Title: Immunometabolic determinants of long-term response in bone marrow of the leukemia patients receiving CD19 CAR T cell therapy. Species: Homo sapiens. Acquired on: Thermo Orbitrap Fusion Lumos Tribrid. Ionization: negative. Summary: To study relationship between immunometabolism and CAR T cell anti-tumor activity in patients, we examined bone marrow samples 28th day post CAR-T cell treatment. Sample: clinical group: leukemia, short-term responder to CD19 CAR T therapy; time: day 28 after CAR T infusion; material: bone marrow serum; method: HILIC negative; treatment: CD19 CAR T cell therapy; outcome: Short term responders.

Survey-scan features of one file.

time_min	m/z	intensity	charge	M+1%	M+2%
3.38	279.072	1.2e5	-	-	-
3.38	149.945	1.0e5	-	-	-
3.38	195.139	8.6e4	-	-	-
3.39	790.562	2.1e5	1	49	-
3.39	226.145	8.0e4	-	-	-
3.41	257.078	1.2e6	1	12	-
3.41	207.087	2.0e5	-	-	-
3.41	293.053	1.5e5	-	-	-
3.44	267.109	9.8e5	1	12	-
3.44	87.045	7.0e5	-	-	-
3.45	178.297	1.6e5	-	-	-
3.45	83.014	1.1e5	-	-	-
3.47	281.089	1.4e5	-	-	-
3.47	166.994	7.7e4	-	-	-
3.49	142.999	5.4e5	-	-	-
3.49	173.009	5.1e5	-	-	-
3.49	259.995	1.3e5	-	-	-
3.49	347.997	9.2e4	-	-	-
3.49	314.111	8.1e4	-	-	-
3.50	111.009	3.7e5	-	-	-
3.50	213.113	1.7e5	-	-	-
3.50	158.912	1.1e5	-	-	-
3.50	185.022	9.9e4	-	-	-
3.50	257.984	9.9e4	-	-	-
3.50	362.107	1.3e5	-	-	-
3.51	145.014	1.0e5	-	-	-
3.51	359.979	8.6e4	-	-	-
3.52	121.992	1.6e5	-	-	-
3.53	254.015	7.2e5	1	9	-
3.53	236.005	1.2e5	-	-	-
3.53	255.048	7.8e4	-	-	-
3.54	99.009	7.0e5	-	-	-
3.54	226.066	1.6e5	-	-	-
3.54	277.020	8.2e4	-	-	-
3.55	295.031	2.3e5	-	-	-
3.55	178.994	1.4e5	-	-	-
3.56	228.993	4.3e5	-	-	-
3.57	498.290	5.8e5	-	-	-
3.57	135.066	8.5e4	-	-	-
3.58	132.868	8.8e4	-	-	-
3.60	201.034	8.7e5	-	-	-
3.60	161.936	1.3e5	-	-	-
3.60	284.083	9.0e4	-	-	-
3.61	341.110	1.3e5	-	-	-
3.62	137.036	1.4e5	-	-	-
3.63	160.936	8.8e5	-	-	-
3.63	202.037	1.2e5	-	-	-
3.64	186.010	3.1e5	-	-	-
3.65	206.155	1.2e5	-	-	-
3.66	124.040	3.7e5	-	-	-
3.67	288.019	7.7e4	-	-	-
3.68	93.035	4.7e5	-	-	-
3.69	499.293	1.9e5	-	-	-
3.69	196.994	7.8e4	-	-	-
3.70	605.407	3.5e5	1	38	-
3.70	147.947	1.8e5	-	-	-
3.70	246.075	1.7e5	-	-	-
3.70	134.047	1.5e5	-	-	-
3.71	263.940	1.5e5	-	-	-
3.74	319.231	7.9e4	-	-	-
3.75	297.170	9.0e4	-	-	-
3.76	89.027	1.2e5	-	-	-
3.79	133.051	3.0e5	-	-	-
3.79	173.045	8.5e4	-	-	-
3.79	238.913	8.0e4	-	-	-
3.79	213.017	5.7e5	-	-	-
3.79	116.932	2.3e5	-	-	-
3.79	204.087	2.2e5	-	-	-
3.79	263.950	1.4e5	-	-	-
3.79	266.994	1.0e5	-	-	-
3.79	281.124	9.1e4	-	-	-
3.79	225.113	8.5e4	-	-	-
3.80	290.969	1.1e5	-	-	-
3.83	340.203	3.0e5	-	-	-
3.84	102.010	2.3e5	-	-	-
3.84	98.025	2.0e5	-	-	-
3.84	123.087	1.7e5	-	-	-
3.85	189.113	1.8e5	-	-	-
3.85	300.132	8.3e4	-	-	-
3.86	199.059	3.0e5	-	-	-
3.86	598.337	1.4e5	1	35	-
3.86	299.149	1.1e5	-	-	-
3.87	200.129	2.0e5	-	-	-
3.87	353.216	7.7e4	-	-	-
3.88	240.036	1.5e5	-	-	-
3.89	191.020	6.6e5	-	-	-
3.90	103.004	5.5e5	-	-	-
3.90	215.014	2.2e5	-	-	-
3.91	189.032	1.2e5	-	-	-
3.91	190.051	8.1e4	-	-	-
3.92	283.999	8.0e4	-	-	-
3.93	121.078	9.0e4	-	-	-
3.94	75.009	5.7e5	-	-	-
3.95	116.933	1.5e5	-	-	-
3.96	315.120	1.0e5	-	-	-
3.96	331.984	8.8e4	-	-	-
3.97	295.103	4.9e5	-	-	-
3.97	223.082	3.4e5	-	-	-
3.97	165.077	2.4e5	-	-	-
3.97	237.041	2.0e5	-	-	-
